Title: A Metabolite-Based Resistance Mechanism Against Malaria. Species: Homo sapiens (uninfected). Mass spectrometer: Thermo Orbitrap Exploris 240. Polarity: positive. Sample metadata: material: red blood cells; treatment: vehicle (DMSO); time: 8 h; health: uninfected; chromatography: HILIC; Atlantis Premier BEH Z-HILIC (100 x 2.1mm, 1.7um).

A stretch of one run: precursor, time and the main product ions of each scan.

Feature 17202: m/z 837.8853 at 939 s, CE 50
<pre>
110.071; 999
245.667; 260
295.373; 220
372.303; 267
</pre>

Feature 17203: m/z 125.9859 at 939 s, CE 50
<pre>
46.788; 450
60.399; 432
61.497; 484
63.382; 456
84.960; 999
108.045; 536
</pre>

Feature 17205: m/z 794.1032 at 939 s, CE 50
<pre>
84.044; 937
84.081; 814
110.071; 999
275.011; 745
291.839; 744
410.967; 762
511.316; 790
622.117; 836
631.627; 749
</pre>

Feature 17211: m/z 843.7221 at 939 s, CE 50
<pre>
467.190; 588
553.310; 671
637.329; 643
654.360; 918
655.362; 629
767.456; 999
820.490; 711
</pre>

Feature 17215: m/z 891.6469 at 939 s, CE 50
<pre>
441.187; 468
553.312; 534
632.983; 428
654.354; 775
726.376; 423
767.442; 999
772.419; 401
775.427; 554
850.466; 434
857.685; 436
866.484; 467
874.483; 530
884.469; 478
888.956; 474
</pre>

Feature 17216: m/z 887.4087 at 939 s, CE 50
<pre>
93.519; 220
107.264; 159
110.071; 999
110.499; 143
113.207; 164
120.081; 429
129.103; 271
153.475; 199
223.633; 198
228.420; 263
</pre>

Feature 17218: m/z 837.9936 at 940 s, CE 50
<pre>
110.071; 999
129.100; 354
265.322; 334
745.132; 345
</pre>

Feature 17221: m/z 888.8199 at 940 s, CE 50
<pre>
106.395; 188
110.071; 999
120.081; 482
129.102; 456
188.758; 202
228.427; 208
256.482; 215
</pre>

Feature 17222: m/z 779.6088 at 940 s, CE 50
<pre>
506.210; 999
</pre>

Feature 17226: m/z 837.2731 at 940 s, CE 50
<pre>
110.071; 999
120.082; 243
251.120; 219
388.107; 219
653.762; 216
</pre>

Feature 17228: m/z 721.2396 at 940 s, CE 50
<pre>
720.954; 999
721.244; 821
767.436; 789
</pre>

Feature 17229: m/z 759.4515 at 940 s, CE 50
<pre>
457.136; 742
594.966; 697
609.530; 711
654.356; 999
</pre>

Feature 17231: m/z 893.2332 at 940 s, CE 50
<pre>
636.846; 365
654.354; 578
767.449; 999
798.432; 446
820.490; 566
</pre>

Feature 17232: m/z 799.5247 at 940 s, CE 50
<pre>
553.308; 999
636.336; 652
654.368; 930
697.359; 635
</pre>

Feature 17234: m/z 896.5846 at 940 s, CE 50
<pre>
484.781; 608
654.358; 840
767.449; 999
</pre>

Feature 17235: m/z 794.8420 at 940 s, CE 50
<pre>
90.983; 767
91.965; 867
110.072; 999
114.074; 833
565.945; 940
585.708; 845
</pre>

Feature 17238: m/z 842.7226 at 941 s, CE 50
<pre>
654.353; 992
773.425; 804
836.259; 999
</pre>

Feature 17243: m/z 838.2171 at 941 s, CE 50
<pre>
110.071; 999
120.081; 309
125.093; 257
432.401; 303
550.957; 270
635.017; 315
</pre>

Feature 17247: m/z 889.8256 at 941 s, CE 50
<pre>
442.362; 428
467.904; 354
553.311; 513
582.289; 397
654.361; 820
662.358; 475
767.447; 999
772.433; 737
796.410; 484
866.515; 521
</pre>

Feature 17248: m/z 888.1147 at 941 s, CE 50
<pre>
110.072; 999
120.081; 246
129.103; 315
525.432; 235
</pre>

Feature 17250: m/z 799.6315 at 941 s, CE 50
<pre>
484.281; 602
553.310; 593
621.329; 686
654.362; 999
655.373; 624
672.075; 559
747.508; 663
</pre>

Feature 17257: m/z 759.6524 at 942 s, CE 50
<pre>
654.350; 999
</pre>

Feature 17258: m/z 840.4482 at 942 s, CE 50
<pre>
554.285; 508
654.357; 999
682.377; 368
749.441; 531
767.439; 886
838.833; 432
</pre>

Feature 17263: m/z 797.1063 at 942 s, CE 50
<pre>
445.208; 257
466.275; 290
467.185; 311
538.227; 255
553.311; 534
637.337; 435
654.355; 999
655.363; 374
693.375; 282
749.438; 292
767.443; 862
768.444; 389
772.419; 318
772.921; 234
</pre>

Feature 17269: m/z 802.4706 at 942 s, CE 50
<pre>
479.536; 869
538.775; 999
603.523; 892
642.802; 896
685.385; 884
</pre>

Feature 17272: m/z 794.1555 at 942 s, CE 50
<pre>
84.081; 694
86.096; 797
110.071; 999
121.920; 560
257.190; 542
</pre>

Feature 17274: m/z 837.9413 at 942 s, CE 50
<pre>
110.071; 999
120.081; 361
183.119; 349
398.651; 407
</pre>

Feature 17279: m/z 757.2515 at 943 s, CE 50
<pre>
400.162; 316
449.258; 270
484.285; 273
538.223; 424
553.313; 298
636.841; 302
654.356; 999
655.354; 558
671.364; 274
693.374; 462
700.401; 275
710.400; 395
713.662; 283
753.549; 417
</pre>

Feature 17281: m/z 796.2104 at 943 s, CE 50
<pre>
664.014; 999
</pre>

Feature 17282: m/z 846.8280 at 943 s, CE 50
<pre>
654.360; 999
</pre>

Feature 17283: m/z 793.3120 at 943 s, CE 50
<pre>
86.890; 627
110.071; 999
116.388; 643
228.421; 996
</pre>

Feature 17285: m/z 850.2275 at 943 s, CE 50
<pre>
654.364; 711
767.441; 999
</pre>

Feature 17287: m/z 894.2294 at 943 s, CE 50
<pre>
452.347; 652
767.438; 999
</pre>

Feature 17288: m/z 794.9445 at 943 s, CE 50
<pre>
87.131; 863
91.369; 926
108.431; 994
213.715; 999
</pre>

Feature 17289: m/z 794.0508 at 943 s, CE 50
<pre>
84.081; 878
94.156; 816
131.513; 707
228.432; 999
249.173; 687
</pre>

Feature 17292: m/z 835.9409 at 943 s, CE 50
<pre>
110.071; 999
120.081; 496
228.436; 226
328.363; 178
329.633; 218
441.611; 205
</pre>

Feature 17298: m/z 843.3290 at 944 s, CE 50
<pre>
621.336; 683
637.338; 722
654.358; 999
767.435; 815
834.764; 811
</pre>

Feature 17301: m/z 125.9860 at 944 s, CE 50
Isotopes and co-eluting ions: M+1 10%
<pre>
84.960; 999
108.044; 881
</pre>

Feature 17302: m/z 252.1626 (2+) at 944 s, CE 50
<pre>
67.054; 128
69.518; 100
80.562; 107
84.081; 999
87.970; 96
88.574; 96
100.076; 370
117.102; 371
169.097; 136
189.054; 91
325.594; 94
375.226; 176
</pre>

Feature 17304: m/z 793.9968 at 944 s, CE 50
<pre>
745.659; 999
</pre>

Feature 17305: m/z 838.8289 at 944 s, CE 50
<pre>
110.071; 999
120.081; 563
129.103; 442
136.075; 179
</pre>

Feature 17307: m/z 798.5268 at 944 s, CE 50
<pre>
444.865; 743
654.354; 999
</pre>

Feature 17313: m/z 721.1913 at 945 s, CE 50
<pre>
721.405; 999
827.229; 668
864.265; 619
868.558; 678
</pre>

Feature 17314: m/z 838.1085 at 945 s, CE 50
<pre>
408.220; 999
567.026; 965
728.400; 914
</pre>

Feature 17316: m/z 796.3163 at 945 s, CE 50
<pre>
467.191; 940
521.535; 856
600.300; 999
690.360; 939
</pre>

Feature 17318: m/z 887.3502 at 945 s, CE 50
<pre>
110.071; 999
120.081; 305
139.875; 171
349.317; 185
</pre>

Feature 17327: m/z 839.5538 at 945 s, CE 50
<pre>
110.071; 999
120.081; 532
129.102; 357
281.962; 140
</pre>

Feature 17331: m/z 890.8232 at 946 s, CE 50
<pre>
445.208; 282
467.191; 297
553.311; 495
654.357; 999
655.364; 355
656.368; 248
749.441; 347
767.441; 968
768.448; 418
772.429; 338
772.928; 290
820.486; 281
831.471; 274
866.511; 509
</pre>

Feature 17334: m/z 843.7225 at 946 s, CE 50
<pre>
480.234; 436
497.213; 507
516.289; 449
553.305; 770
556.274; 476
568.646; 399
621.366; 450
637.326; 463
654.348; 654
767.084; 451
767.448; 999
768.436; 635
772.437; 735
</pre>

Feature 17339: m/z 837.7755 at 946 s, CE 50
<pre>
110.072; 999
120.081; 290
129.103; 530
324.329; 227
326.010; 218
341.285; 259
479.234; 222
545.517; 213
</pre>

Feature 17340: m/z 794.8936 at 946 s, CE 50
<pre>
84.081; 632
110.071; 999
145.170; 404
432.216; 419
</pre>

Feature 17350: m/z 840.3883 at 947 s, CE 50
<pre>
654.357; 779
767.447; 999
830.798; 624
</pre>

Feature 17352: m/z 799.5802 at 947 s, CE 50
<pre>
553.306; 563
645.812; 391
654.352; 504
655.352; 379
767.439; 999
768.439; 645
794.898; 487
797.213; 589
</pre>

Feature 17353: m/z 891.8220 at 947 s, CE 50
<pre>
418.200; 373
654.360; 999
655.371; 625
717.385; 424
767.445; 636
768.456; 581
814.411; 548
860.822; 531
</pre>

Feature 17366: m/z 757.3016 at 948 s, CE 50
<pre>
445.207; 310
467.187; 551
476.264; 342
536.291; 316
553.312; 600
594.320; 387
595.318; 320
637.335; 530
654.361; 999
655.366; 388
693.376; 429
699.632; 412
726.393; 426
749.447; 590
</pre>

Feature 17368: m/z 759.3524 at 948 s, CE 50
<pre>
491.267; 725
495.253; 770
698.388; 999
</pre>

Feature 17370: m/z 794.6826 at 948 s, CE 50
<pre>
84.081; 930
86.096; 783
110.072; 999
269.008; 492
</pre>

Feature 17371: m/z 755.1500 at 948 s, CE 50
<pre>
110.071; 999
122.390; 647
155.208; 748
159.847; 619
167.542; 662
179.613; 716
446.224; 679
</pre>

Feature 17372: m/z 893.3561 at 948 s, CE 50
<pre>
400.160; 467
441.200; 551
467.188; 556
553.311; 494
619.319; 464
654.358; 942
749.432; 530
767.445; 999
866.510; 510
</pre>

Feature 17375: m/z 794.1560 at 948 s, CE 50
<pre>
110.071; 999
117.888; 662
127.878; 573
339.149; 592
436.724; 616
</pre>
